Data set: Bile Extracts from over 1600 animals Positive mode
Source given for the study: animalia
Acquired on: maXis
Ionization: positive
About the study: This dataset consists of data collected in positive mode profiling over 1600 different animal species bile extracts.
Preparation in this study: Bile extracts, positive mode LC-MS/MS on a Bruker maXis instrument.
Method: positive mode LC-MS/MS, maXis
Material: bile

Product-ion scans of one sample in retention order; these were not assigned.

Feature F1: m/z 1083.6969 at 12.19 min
top (> 50 %) at m/z 792.5957	793.5981	1083.6959.
high (15–50 %) at m/z 226.9506.
mid (4–15 %) at m/z 200.9539	243.2145	336.9275	404.9059	430.9145	472.8997	540.8984	598.5682	599.5729	608.8749	616.5093	696.2255	792.4539	793.4688	794.5965	809.6112	810.5767	1039.6843.

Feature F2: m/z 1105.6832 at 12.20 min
top (> 50 %) at m/z 336.0661.
high (15–50 %) at m/z 226.9505	1105.6815.
mid (4–15 %) at m/z 132.9901	216.9299	226.0697	336.0150	337.0749	362.9244	430.9182	560.2715	696.2477	697.2381	792.5978	793.5808	816.5545	818.6133	835.6802	836.6904	842.5497	1087.6455	1089.6473.

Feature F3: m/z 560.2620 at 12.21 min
top (> 50 %) at m/z 560.2617.
mid (4–15 %) at m/z 158.9657	216.9272	218.9237	226.9495.
low (≤ 4 %) at m/z 142.9372	148.9354	158.9393	158.9991	217.9254	221.9197	289.9093	294.9429	352.8846	352.9028	558.2308.

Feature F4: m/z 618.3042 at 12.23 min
top (> 50 %) at m/z 200.9539	618.3054.
high (15–50 %) at m/z 226.9542	336.9277.
mid (4–15 %) at m/z 158.9572	216.9239	258.9077	289.9386	290.9234	336.8896	394.8683	477.9629	478.9709	539.9986.
low (≤ 4 %) at m/z 102.0408	169.9975	206.9023	351.9683	455.9793	472.8960	475.9965	560.2223.

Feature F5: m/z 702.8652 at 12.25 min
top (> 50 %) at m/z 226.9522.
high (15–50 %) at m/z 158.9666.
mid (4–15 %) at m/z 184.0735	294.9416	362.9275	430.9139.
low (≤ 4 %) at m/z 227.9547.

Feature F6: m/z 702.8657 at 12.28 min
top (> 50 %) at m/z 226.9526.
high (15–50 %) at m/z 184.0741	362.9246.
mid (4–15 %) at m/z 158.9666	294.9397	430.9144.
low (≤ 4 %) at m/z 200.9492	227.9540.

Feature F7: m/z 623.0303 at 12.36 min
top (> 50 %) at m/z 540.0070	623.0328.
high (15–50 %) at m/z 331.9533	393.9685	415.9751	455.9915	475.9899	477.9891	558.0226.
mid (4–15 %) at m/z 200.9510	270.9808	280.9001	282.8902	290.9296	311.9419	351.9521	413.9693	457.9843	478.9886	540.9926	541.0287	559.0183.

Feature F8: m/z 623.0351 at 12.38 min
top (> 50 %) at m/z 540.0058	623.0333.
high (15–50 %) at m/z 393.9734	415.9726	455.9912	475.9916	477.9874	558.0161.
mid (4–15 %) at m/z 204.9747	289.9506	290.8930	290.9350	311.9516	329.9501	331.9550	334.9299	351.9588	373.9619	413.9792	457.9843	496.0085	540.9986.

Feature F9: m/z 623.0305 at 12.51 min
top (> 50 %) at m/z 540.0060	623.0320.
high (15–50 %) at m/z 393.9711	413.9745	415.9736	455.9882	475.9908	477.9907	558.0162.
mid (4–15 %) at m/z 125.9909	269.9395	287.9450	289.9400	290.9280	291.9367	331.9520	351.9594	353.9559	411.9729	414.9664	457.9919	541.0056.

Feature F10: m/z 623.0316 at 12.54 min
top (> 50 %) at m/z 540.0072	623.0334.
high (15–50 %) at m/z 331.9552	393.9725	413.9786	455.9845	475.9952	477.9891	558.0164.
mid (4–15 %) at m/z 287.9453	288.9345	289.9417	291.9372	333.9454	351.9644	353.9528	373.9696	415.9722	457.9890	477.9234	541.0141	559.0190.

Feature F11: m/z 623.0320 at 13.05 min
top (> 50 %) at m/z 540.0057	623.0333.
high (15–50 %) at m/z 331.9551	393.9711	413.9778	455.9890	475.9911	477.9888	558.0167.
mid (4–15 %) at m/z 245.9395	269.9363	289.9465	290.9292	333.9531	351.9618	353.9590	373.9529	411.9818	415.9726	457.9909	541.0042	559.0177.

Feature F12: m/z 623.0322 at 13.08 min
top (> 50 %) at m/z 540.0052	623.0322.
high (15–50 %) at m/z 393.9726	455.9840	475.9948	477.9896	558.0142.
mid (4–15 %) at m/z 125.9928	269.9378	289.9350	290.9290	329.9619	331.9516	351.9497	353.9594	373.9603	395.9641	413.9767	415.9717	457.9839	478.9838	541.0100.

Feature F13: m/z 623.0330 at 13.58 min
top (> 50 %) at m/z 540.0054	623.0321.
high (15–50 %) at m/z 393.9700	415.9721	455.9900	475.9911	477.9902	558.0145.
mid (4–15 %) at m/z 288.9313	289.9424	290.9283	291.9380	331.9533	349.9642	351.9593	395.9645	413.9756	416.9563	457.9838	478.9802	541.0109	559.0186.

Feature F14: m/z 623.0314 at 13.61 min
top (> 50 %) at m/z 540.0059	623.0320.
high (15–50 %) at m/z 393.9721	413.9783	455.9869	475.9905	477.9878	558.0173.
mid (4–15 %) at m/z 125.9923	269.9376	287.9488	289.9457	291.9401	331.9526	351.9575	373.9644	395.9700	415.9698	457.9849	478.9885	541.0078	559.0229.

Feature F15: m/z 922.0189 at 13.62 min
top (> 50 %) at m/z 922.0182.
mid (4–15 %) at m/z 301.1340.
